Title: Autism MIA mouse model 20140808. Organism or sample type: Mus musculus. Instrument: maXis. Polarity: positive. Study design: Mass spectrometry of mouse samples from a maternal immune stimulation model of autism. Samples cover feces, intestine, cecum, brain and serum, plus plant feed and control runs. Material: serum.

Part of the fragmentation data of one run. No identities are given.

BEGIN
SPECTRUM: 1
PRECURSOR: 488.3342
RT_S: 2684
m/e height
159.063 0.25
259.853 0.21
348.176 0.19
376.035 0.24
380.370 0.15
447.378 0.26
476.204 0.18
476.790 0.13
485.321 0.09
485.360 0.22
485.417 0.17
486.227 0.20
486.388 0.35
488.335 1.00
END

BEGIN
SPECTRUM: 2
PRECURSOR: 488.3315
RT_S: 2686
m/e height
160.038 0.13
233.173 0.13
354.341 0.13
361.220 0.05
367.391 0.10
429.336 0.08
444.314 0.09
449.223 0.09
449.353 0.11
485.301 0.11
485.353 0.17
486.168 0.13
486.352 0.13
488.336 1.00
END

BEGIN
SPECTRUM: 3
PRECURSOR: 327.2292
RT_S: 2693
m/e height
195.001 0.13
207.868 0.02
229.085 0.08
275.271 0.14
324.258 0.17
325.190 0.20
327.228 1.00
END

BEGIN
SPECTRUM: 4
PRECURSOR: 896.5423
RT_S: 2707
m/e height
146.982 0.19
623.500 0.14
645.484 0.59
646.497 0.19
647.494 0.15
769.480 0.26
770.475 0.18
771.470 0.12
776.588 0.11
828.554 0.73
829.556 0.31
830.535 0.11
830.577 0.12
896.532 1.00
END

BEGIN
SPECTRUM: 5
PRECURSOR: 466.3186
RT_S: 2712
m/e height
100.930 0.03
156.132 0.03
295.842 0.18
359.245 0.09
365.065 0.21
407.241 0.21
419.250 0.14
419.332 0.18
451.343 0.15
461.513 0.07
463.293 0.14
463.934 0.13
464.216 0.18
466.321 1.00
END

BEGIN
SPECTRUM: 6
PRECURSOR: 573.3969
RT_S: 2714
m/e height
225.751 0.15
226.965 0.16
285.190 0.16
385.252 0.16
411.910 0.15
420.257 0.15
447.751 0.19
455.336 0.17
468.326 0.15
518.662 0.16
530.970 0.15
570.346 0.16
571.383 0.18
573.396 1.00
END

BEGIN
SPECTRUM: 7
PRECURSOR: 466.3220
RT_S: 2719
m/e height
166.105 0.63
215.826 0.58
259.118 0.28
351.208 1.00
400.017 0.48
411.145 0.73
463.898 0.63
464.326 0.50
END

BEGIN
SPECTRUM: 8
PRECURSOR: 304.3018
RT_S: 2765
m/e height
91.052 0.20
174.991 0.03
212.234 0.36
270.779 0.21
304.304 1.00
END

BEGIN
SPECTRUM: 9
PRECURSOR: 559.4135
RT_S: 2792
m/e height
249.251 0.40
259.885 0.04
439.485 0.04
549.094 0.22
552.117 0.27
552.874 0.32
557.409 0.28
557.470 0.12
559.416 1.00
END

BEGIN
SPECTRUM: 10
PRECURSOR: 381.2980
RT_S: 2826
m/e height
58.067 0.02
112.103 0.21
240.072 0.14
242.915 0.14
242.937 0.15
246.252 0.09
296.163 0.15
322.787 0.17
339.166 0.16
379.199 0.13
379.230 0.17
381.295 1.00
END

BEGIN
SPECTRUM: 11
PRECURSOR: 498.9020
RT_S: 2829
m/e height
158.967 0.18
198.980 0.17
207.796 0.20
226.955 1.00
294.954 0.13
354.112 0.12
362.936 0.15
409.175 0.11
427.204 0.12
428.228 0.16
496.322 0.25
497.212 0.13
497.328 0.17
497.394 0.19
END

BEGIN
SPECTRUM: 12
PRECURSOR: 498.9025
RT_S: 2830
m/e height
158.965 0.23
198.974 0.22
226.955 1.00
227.964 0.16
230.155 0.21
294.941 0.23
299.937 0.22
300.233 0.15
358.264 0.18
362.929 0.37
430.918 0.18
433.099 0.15
463.277 0.20
497.324 0.26
END

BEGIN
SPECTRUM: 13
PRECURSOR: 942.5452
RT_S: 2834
m/e height
226.952 0.40
362.918 0.44
498.917 0.39
598.480 0.44
721.473 0.50
726.542 0.47
780.555 1.00
781.544 0.51
782.541 0.48
806.559 0.62
808.571 0.79
809.651 0.39
848.547 0.49
942.543 0.60
END

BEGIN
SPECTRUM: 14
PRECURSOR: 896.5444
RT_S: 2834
m/e height
757.565 0.38
771.479 0.38
780.550 1.00
781.545 0.50
782.569 0.64
806.566 0.37
808.580 0.62
828.524 0.32
832.567 0.56
848.535 0.49
849.533 0.43
872.443 0.35
892.539 0.46
894.680 0.38
END

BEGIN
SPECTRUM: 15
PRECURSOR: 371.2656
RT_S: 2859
m/e height
145.104 0.37
162.948 0.68
204.180 0.42
282.349 0.42
310.388 0.38
319.882 0.37
333.394 0.41
338.401 0.44
343.357 0.38
346.926 0.40
354.900 0.45
360.165 0.38
362.285 0.42
369.351 1.00
END

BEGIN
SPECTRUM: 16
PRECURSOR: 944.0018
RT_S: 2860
m/e height
266.253 0.14
470.164 0.14
470.268 0.14
502.335 0.16
566.211 0.14
648.223 0.19
654.801 0.14
692.199 0.14
714.320 0.16
764.049 0.15
789.441 0.14
857.326 0.19
864.964 0.14
943.993 1.00
END

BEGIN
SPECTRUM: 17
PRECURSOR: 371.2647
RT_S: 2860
m/e height
161.134 0.53
198.963 0.39
240.048 0.43
277.900 0.46
315.205 0.40
317.983 0.42
318.888 0.41
323.899 0.42
328.835 0.41
338.852 0.40
360.773 0.42
362.775 0.41
369.354 0.56
371.265 1.00
END

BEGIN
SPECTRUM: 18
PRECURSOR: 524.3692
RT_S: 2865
m/e height
163.146 0.51
184.080 0.55
196.099 0.49
199.893 0.44
272.884 0.43
284.931 0.59
291.276 0.59
321.866 0.45
412.854 0.46
426.824 0.43
455.713 0.57
477.779 0.43
489.221 0.44
524.368 1.00
END

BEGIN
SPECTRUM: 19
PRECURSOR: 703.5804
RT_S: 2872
m/e height
74.874 0.19
173.118 0.22
184.072 1.00
184.117 0.30
185.089 0.58
204.084 0.21
235.153 0.23
265.262 0.23
384.296 0.22
576.555 0.30
584.801 0.20
620.688 0.20
622.244 0.27
690.877 0.25
END

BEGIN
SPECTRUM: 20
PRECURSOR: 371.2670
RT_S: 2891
m/e height
199.157 0.53
245.071 0.44
288.884 0.48
293.868 0.48
320.913 0.51
330.887 0.49
331.375 0.48
338.402 0.50
338.910 0.48
341.890 0.45
342.106 0.50
354.763 0.46
354.887 1.00
361.241 0.45
END

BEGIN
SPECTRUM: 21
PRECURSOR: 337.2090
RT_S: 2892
m/e height
228.931 0.34
238.255 0.39
252.987 0.33
264.928 0.38
276.903 0.44
278.916 0.50
283.222 0.35
286.909 0.33
294.917 1.00
299.896 0.33
308.383 0.36
311.948 0.33
315.915 0.33
323.395 0.40
END

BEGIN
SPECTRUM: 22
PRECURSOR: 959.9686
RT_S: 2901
m/e height
126.054 0.75
253.297 0.97
293.190 0.88
426.238 0.52
431.765 0.64
497.255 0.66
683.247 0.62
729.166 0.56
758.148 0.69
785.614 0.74
798.047 0.66
802.344 0.44
854.406 0.54
871.075 1.00
END

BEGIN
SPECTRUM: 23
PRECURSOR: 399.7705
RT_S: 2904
m/e height
246.857 0.46
294.898 0.45
303.029 0.44
319.192 0.95
321.396 0.49
329.874 0.49
337.204 1.00
338.208 0.65
355.846 0.48
357.223 0.50
365.859 0.45
379.903 0.61
388.271 0.49
399.767 0.83
END

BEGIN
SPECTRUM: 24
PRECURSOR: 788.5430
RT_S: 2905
m/e height
125.011 0.66
184.072 1.00
185.078 0.33
204.092 0.34
248.237 0.36
295.257 0.30
342.312 0.33
525.230 0.48
605.542 0.30
635.788 0.34
713.586 0.34
713.671 0.33
721.982 0.43
742.644 0.30
END

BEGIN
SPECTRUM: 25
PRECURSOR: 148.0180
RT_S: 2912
m/e height
99.958 0.27
100.115 0.25
115.953 0.21
128.021 0.22
130.007 1.00
131.006 0.23
131.930 0.22
133.040 0.27
135.978 0.28
145.857 0.17
148.017 0.23
END

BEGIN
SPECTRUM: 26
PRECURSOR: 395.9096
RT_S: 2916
m/e height
163.019 0.40
181.051 0.41
260.920 0.41
287.930 0.48
298.347 0.55
298.824 0.44
306.877 0.43
319.200 1.00
319.854 0.45
334.899 0.45
335.405 0.40
336.873 0.62
354.890 0.67
395.911 0.63
END

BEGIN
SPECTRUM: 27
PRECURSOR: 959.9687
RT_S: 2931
m/e height
290.005 0.19
707.915 0.16
713.289 0.21
748.335 0.15
814.210 0.18
825.986 0.21
840.277 0.21
858.637 0.22
862.126 0.27
869.092 0.32
880.283 0.19
897.124 0.17
911.913 0.15
959.955 1.00
END
